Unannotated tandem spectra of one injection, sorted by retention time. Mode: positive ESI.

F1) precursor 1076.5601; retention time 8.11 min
- 60-100%: 1076.551
- 5-25%: 620.411,620.382,621.393
- 0-5%: 1049.470,134.062,825.494,621.410,152.068,716.410,699.406,1026.984,662.422,659.354,97.030,279.098,983.808,1037.258,763.425,658.409,1014.409,259.074,647.297,873.481,1031.432,1035.733,441.334,602.375,752.435,663.391,752.468,918.979,926.640,995.130,1016.969,1059.330

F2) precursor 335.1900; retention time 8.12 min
- 60-100%: 179.080,317.205,299.200
- 25-60%: 295.174,171.089,151.097,124.127,184.114,318.182,123.116,211.027,209.090,109.102,128.065,158.106,174.138,202.119,239.096,247.112,300.196,143.088,209.137,247.086,289.136,121.026,134.094,139.109,151.075,159.114,164.988,239.882,95.050,216.177,221.156,252.109,254.120

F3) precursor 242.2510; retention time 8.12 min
- 60-100%: 200.111
- 25-60%: 224.147,227.130
- 5-25%: 181.092,199.102,214.118,160.075,186.090,214.128,213.117,212.111,198.094,215.123,137.132,228.082,81.070,208.110,67.061,201.058,228.092,185.118,212.129,100.106,132.080,85.101,225.155,106.077,172.117,209.118,125.031,227.155,141.075,145.129,215.140,130.070,144.068

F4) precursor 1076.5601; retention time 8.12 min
- 60-100%: 620.397
- 25-60%: 621.413
- 5-25%: 991.843,1024.582,590.571,354.224,1042.900,807.994,1062.525,1048.368,321.037,602.403,259.081,815.302,1070.846,946.929,469.300,734.402,747.264,938.789,1001.981,152.074,717.421,915.499,995.783,1059.487,134.056,223.162,410.336,602.377,685.944,844.003,873.823,1013.189,1038.492,1053.823

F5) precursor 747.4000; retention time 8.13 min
- 60-100%: 747.390
- 5-25%: 575.171,529.489,617.297,677.330,464.428,625.363,254.040,513.294,251.124,283.200,449.120,603.989,393.185,489.762,428.219,411.056,450.730,669.352,675.666,617.718,700.855,730.372
- 0-5%: 427.234,647.341,656.281,666.779,688.959,721.029,733.700,592.349,730.015,446.107,666.855,695.386,707.415

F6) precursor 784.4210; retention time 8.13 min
- 60-100%: 784.431,152.072
- 25-60%: 652.393,134.059
- 5-25%: 134.066,91.059,703.937,653.386,739.161,248.104,281.194,617.980,654.413,149.037,527.354,634.357
- 0-5%: 575.230,595.790,237.115,275.155,317.149,444.703,692.076,405.089,519.253,634.393,767.933,135.066,308.176,501.324,598.355,631.339,429.196,507.263,571.611,693.242

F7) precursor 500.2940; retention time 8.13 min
- 60-100%: 338.183,81.076
- 25-60%: 195.098,460.207,261.121,255.224,442.269,133.092,325.196,464.293,96.073,310.153,456.034,465.139,205.100,153.130,421.282,459.190,468.244,206.093,227.141,198.134,220.064,351.247,355.086,356.234,250.129,321.171
- 5-25%: 419.169,442.136,482.288,149.073,205.084,205.160,213.147,256.216

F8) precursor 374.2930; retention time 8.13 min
- 60-100%: 255.233
- 5-25%: 256.237,255.246,334.149
- 0-5%: 215.103,333.052,319.119,315.257,235.121,145.107,333.246,253.199,334.846,95.049,265.079,204.186,312.272,334.162,211.201,335.158,159.080,232.128,134.051,191.067,229.190,289.069,319.091,357.092,91.057,138.059,209.193,248.191,259.080,368.995,205.099,258.109

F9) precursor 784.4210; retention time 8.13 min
- 60-100%: 152.076,134.059,152.069,652.368
- 25-60%: 653.401,765.280
- 5-25%: 652.391,574.824,634.360,529.251,694.459,702.933,773.048,503.297,106.069,223.166,654.972,744.407,757.413,109.100,411.181,416.218,614.190,488.218,591.306,748.219,749.461,220.998,502.322,513.797,653.377,716.828,739.311,754.282,151.076,541.632

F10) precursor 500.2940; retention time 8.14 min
- 60-100%: 500.297
- 25-60%: 483.256,472.269,359.174,411.135,465.243,408.271,272.216,308.237,215.962,231.165,380.113,227.096,223.148,295.017,415.189,418.166,397.201
- 5-25%: 273.185,332.660,345.092,366.325,221.125,416.140,418.793,435.202,105.068,133.083,179.068,330.159,330.181,339.164,373.058,459.281,482.181,304.129

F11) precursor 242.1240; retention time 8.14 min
- 60-100%: 214.124
- 25-60%: 200.107
- 5-25%: 186.091,212.106,172.108,200.119,105.033,186.137,226.130,201.110,143.085,181.089,199.145,228.098,227.092,109.101,77.039,109.109,201.170
- 0-5%: 227.112,182.095,225.153,224.148,240.133,136.132,201.103,67.060,112.020,199.137,198.104,224.156,157.088,156.082,173.035,154.066,158.099

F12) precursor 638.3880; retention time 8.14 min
- 60-100%: 152.072,134.062
- 5-25%: 153.070
- 0-5%: 469.349,469.322,451.348,150.921,620.377,135.060,495.321,432.135,239.123,404.217,99.081,135.066,470.335,619.296,135.006,223.175,241.211,73.066,494.939,174.962,231.145,359.226,435.344,597.987,92.057,231.136,267.134,154.117,401.095,422.291,605.245,556.296,620.393

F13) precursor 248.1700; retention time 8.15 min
- 60-100%: 105.072,220.115,125.092,124.090
- 25-60%: 119.089,233.113,161.094,204.088,133.096,246.185,159.096,152.108,192.088,190.128,219.075,186.128,207.196,215.080,202.059,91.054,151.079,111.083,144.091,165.116,170.082,173.132,232.172,157.108,143.085,229.107,235.141
- 5-25%: 135.081,155.081,205.065,231.118,117.068

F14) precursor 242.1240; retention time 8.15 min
- 60-100%: 214.123,200.109
- 25-60%: 186.095,227.130
- 5-25%: 212.107,127.083,186.104,185.121,153.066,215.126,167.020,172.114,198.088,226.120,201.112,186.086,185.128,174.097,209.126,224.104,184.111,115.057,88.021,90.065,240.087,144.086,228.130,145.104,213.117
- 0-5%: 81.070,105.038,135.063,196.120,224.153,155.081,158.059

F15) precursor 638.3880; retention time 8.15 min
- 60-100%: 152.071,134.061
- 5-25%: 153.074,370.035
- 0-5%: 451.322,469.322,135.065,441.331,229.154,605.337,487.347,630.343,589.764,275.169,470.332,187.147,259.160,187.155,159.117,405.751,501.292,116.036,528.269,580.169,135.050,375.282,433.306,560.198,592.329,361.143,393.282,479.248,598.991,630.317,151.063,237.124

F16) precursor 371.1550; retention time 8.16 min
- 60-100%: 331.241,309.193,187.117,105.070,328.193,164.062,173.135,330.260,342.163
- 25-60%: 193.119,163.143,254.093,343.078,196.116,235.136,311.854,95.089,184.128,323.327,354.239,158.069,328.208,161.133,227.890,327.210,364.390,272.022,199.033,327.197,251.167,271.892,300.899,85.002,173.004,189.052,232.064

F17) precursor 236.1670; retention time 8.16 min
- 60-100%: 221.123
- 5-25%: 222.121,207.105,93.071,220.115,163.115,206.094,121.104,135.117,79.054,95.087,222.139,107.087,208.112
- 0-5%: 207.098,122.084,222.110,164.150,69.071,119.088,191.078,192.145,69.066,178.130,95.053,163.145,221.092,105.069,129.071,208.130,105.022,117.071,180.146,159.115,208.102,113.946

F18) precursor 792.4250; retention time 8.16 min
- 60-100%: 792.436
- 5-25%: 475.205
- 0-5%: 629.088,616.177,264.949,99.081,411.168,733.284,449.185,657.412,671.361,701.108,330.259,340.236,606.942,658.149,667.180,698.226,743.399,411.196,705.791,351.059,405.180,495.273,643.257

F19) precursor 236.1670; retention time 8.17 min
- 60-100%: 221.122
- 5-25%: 208.120,222.126,121.103,220.105,208.109,91.059,207.107
- 0-5%: 123.081,219.175,125.101,205.090,107.085,209.113,206.157,166.124,109.975,206.103,146.029,194.112,135.117,142.048,119.014,193.151,125.123,190.160,195.099,221.082,83.089,93.067,95.082,111.023,121.066,150.917,152.068,236.167

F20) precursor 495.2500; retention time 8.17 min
- 60-100%: 387.214
- 5-25%: 388.223,357.074,477.253,411.331,165.126,354.824,137.064,394.119,206.064,246.126,353.207,275.005,189.050,434.333
- 0-5%: 218.061,434.152,210.090,223.102,225.168,226.172,372.799,446.224,129.047,145.100,299.189,335.147,367.137,162.131,330.245,348.121,411.290,459.191,476.065,478.235,289.079

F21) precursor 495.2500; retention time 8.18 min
- 60-100%: 387.215
- 5-25%: 387.233,388.225,285.165,170.006,252.152,164.089,454.352,257.143,145.103,207.034,336.112,411.170,233.080,369.199,379.208,403.255,297.184,455.160,240.047,437.284,442.197,161.061,216.925,366.124,275.170,349.954,423.190,477.293
- 0-5%: 99.075,452.292,454.214,455.142,455.325,165.035,201.040

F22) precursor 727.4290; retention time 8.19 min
- 60-100%: 727.436
- 5-25%: 337.208,708.740,612.940,645.002,647.088,627.316,486.096,283.163,290.082,428.774,548.211,683.212,442.698,423.204,687.066,152.080,673.387,645.787
- 0-5%: 643.602,646.986,369.183,369.135,565.241,660.852,670.311,687.452,718.870,645.061,647.323,592.751

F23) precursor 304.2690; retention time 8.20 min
- 60-100%: 91.054,212.239
- 5-25%: 213.239
- 0-5%: 92.059,58.068,235.110,161.048,92.066,149.027,246.145,95.086

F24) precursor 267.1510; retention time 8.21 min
- 60-100%: 217.199,250.084
- 25-60%: 95.087,251.084,238.101,250.093,191.178,69.073,249.088,252.098,117.060,133.102,235.063,135.118,221.134
- 5-25%: 123.109,171.065,172.120,225.113,237.146,157.090,224.060,95.049,107.085,119.085,142.977,186.071,198.128,209.115,155.084,193.100,210.134,224.104,85.065,133.093,221.118

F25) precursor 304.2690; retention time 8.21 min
- 60-100%: 91.055,212.238
- 5-25%: 213.241
- 0-5%: 92.062,58.065,147.120

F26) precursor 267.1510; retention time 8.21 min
- 60-100%: 250.079,249.088
- 25-60%: 121.099,196.109,221.105,238.159,133.107,235.047,149.137,251.089,197.112,107.083,252.103
- 5-25%: 109.109,119.083,163.024,217.192,249.065,97.101,250.095,186.074,219.085,226.072,167.876,91.022,139.076,171.104,235.136,253.127,178.082,71.011,207.079,211.149,225.101,249.161,95.090

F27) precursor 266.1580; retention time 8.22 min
- 60-100%: 249.093,250.083
- 25-60%: 235.060,221.092,251.096,250.061,119.082,185.105,217.193,183.014,221.133,129.063,209.134,226.073
- 5-25%: 124.073,166.081,167.094,194.102,266.161,77.040,93.071,153.074,236.143,81.068,147.125,206.103,217.213,225.177,140.028,249.074,121.095,156.098,223.136,95.088,209.112,252.118

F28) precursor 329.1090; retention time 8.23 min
- 60-100%: 163.116,191.110
- 5-25%: 135.116,312.271,252.996,164.119,289.165,223.126,191.101,177.088,107.096,135.124,149.099,233.125,217.092,119.094,135.075,251.138,270.973,93.073,219.109,109.089,248.241,82.980,247.059,289.152,313.182,324.160,151.078,223.117,122.106,135.087,145.103,209.134,312.206,186.111

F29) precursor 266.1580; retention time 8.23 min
- 60-100%: 217.191,250.079
- 25-60%: 121.102,95.049,208.107,249.090,252.068,236.148,109.099,173.138,250.094,210.124,105.068,133.087,235.143,146.108,185.111,193.111,107.089,196.118,135.117,197.097
- 5-25%: 237.147,148.081,184.038,206.112,209.138,224.156,234.045,251.159,194.202,119.083,136.084,211.149,83.087,95.088

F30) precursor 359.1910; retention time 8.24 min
- 60-100%: 341.203,341.219,342.214
- 25-60%: 262.263,190.129,318.128,191.110,225.175,220.099
- 5-25%: 324.104,313.182,165.152,193.128,263.184,303.117,297.219,193.094,205.114,318.197,157.074,173.136,319.211,149.059,153.060,202.103,233.998,241.109,327.177,140.990,162.064,228.091,237.117,241.148,259.064,284.200,319.175

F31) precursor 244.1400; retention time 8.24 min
- 60-100%: 162.091
- 25-60%: 144.082
- 5-25%: 145.067,110.107,153.035,188.155,119.084,118.066,143.085,117.067,81.078,116.956
- 0-5%: 202.043,214.115,68.058,108.091,145.083,163.087,188.141,202.074,107.085,111.043,129.064,226.150,120.093,142.079,166.085,194.114,212.094,147.065,163.096,201.072,203.120,115.058,149.091,160.982

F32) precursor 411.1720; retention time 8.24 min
- 60-100%: 371.184

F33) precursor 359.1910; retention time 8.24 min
- 60-100%: 341.209,341.224
- 25-60%: 273.114,215.120,262.115,278.193,342.209,197.148,285.237,341.326,316.253,267.148,299.155,303.161
- 5-25%: 260.078,91.058,126.946,155.107,171.087,211.131,275.124,93.038,290.021,341.306,165.141,273.223,249.872,150.133,111.027,182.109,189.018,316.178,153.090,162.053,173.131,187.018

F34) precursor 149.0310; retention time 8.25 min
- 60-100%: 105.035
- 25-60%: 77.039
- 5-25%: 105.041,77.044,93.034,91.051,79.052,66.035,76.038,134.065
- 0-5%: 105.072,115.052,78.040,106.035,95.066

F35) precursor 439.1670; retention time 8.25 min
- 60-100%: 271.168
- 25-60%: 203.190,251.199,115.056,133.105,301.060,110.099,185.132,233.073,294.191,399.092,166.129,369.256,368.304,124.116,149.027,335.214
- 5-25%: 239.150,283.116,340.245,335.194,340.233,329.148,351.192,357.153,188.942,291.177,397.263,421.267,179.042,205.013,265.104,399.075,399.156

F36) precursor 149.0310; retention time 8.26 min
- 60-100%: 77.038,105.035
- 25-60%: 77.044
- 5-25%: 106.031,91.052,103.050,78.041,111.026,115.059,74.018,134.103,107.089
- 0-5%: 51.027,78.981,104.068,147.124,108.097

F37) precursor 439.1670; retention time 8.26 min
- 60-100%: 299.110,155.075,379.179,343.994,398.206,187.145,207.124,229.207,229.120,364.279,411.175
- 25-60%: 217.194,295.160,283.099,132.096,154.159,341.233,346.098,97.072,145.029,415.990,293.157,205.019,217.126,299.190,317.099,422.305,105.044,120.077,152.068,175.147,203.109,295.182,358.140,371.080,110.097

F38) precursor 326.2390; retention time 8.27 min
- 60-100%: 180.176
- 25-60%: 208.171
- 5-25%: 100.114,163.147,98.098,181.178,190.158
- 0-5%: 124.116,124.109,110.102,285.116,93.075,95.092,138.124,190.169,209.167,121.098,83.081,163.159,131.084,286.102,81.072,135.123,188.135,83.087,198.184,222.142,97.069,326.239,285.100,123.116,181.161,112.113,95.086,107.085,107.092

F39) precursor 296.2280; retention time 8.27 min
- 60-100%: 100.111
- 25-60%: 109.099,95.085,197.163
- 5-25%: 163.111,105.068,110.105,83.086,121.101,133.103,135.120,105.039,97.076,158.095,140.911,172.091,197.091,123.080,152.009,175.141,191.103,255.182,175.113,238.120,254.121,233.163,160.081,177.933,214.080,95.091,174.127,179.086,181.063,193.089,83.047,105.063

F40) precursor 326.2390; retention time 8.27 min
- 60-100%: 180.176
- 25-60%: 208.170
- 5-25%: 208.179,100.113,138.133,124.112,98.093,209.171,181.179
- 0-5%: 121.101,107.085,163.152,173.133,209.182,96.088,181.169,93.066,97.108,226.182,81.075,131.090,280.262,71.086,97.100,284.145,124.120,110.096,190.150,285.097,310.084,95.083,122.071,110.104,101.115,93.077,105.073

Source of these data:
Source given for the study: cover crops
Preparation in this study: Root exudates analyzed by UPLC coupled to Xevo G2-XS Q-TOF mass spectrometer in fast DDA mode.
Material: root exudate
Project: CoverCrop RootExudates LCMS/MS DDA
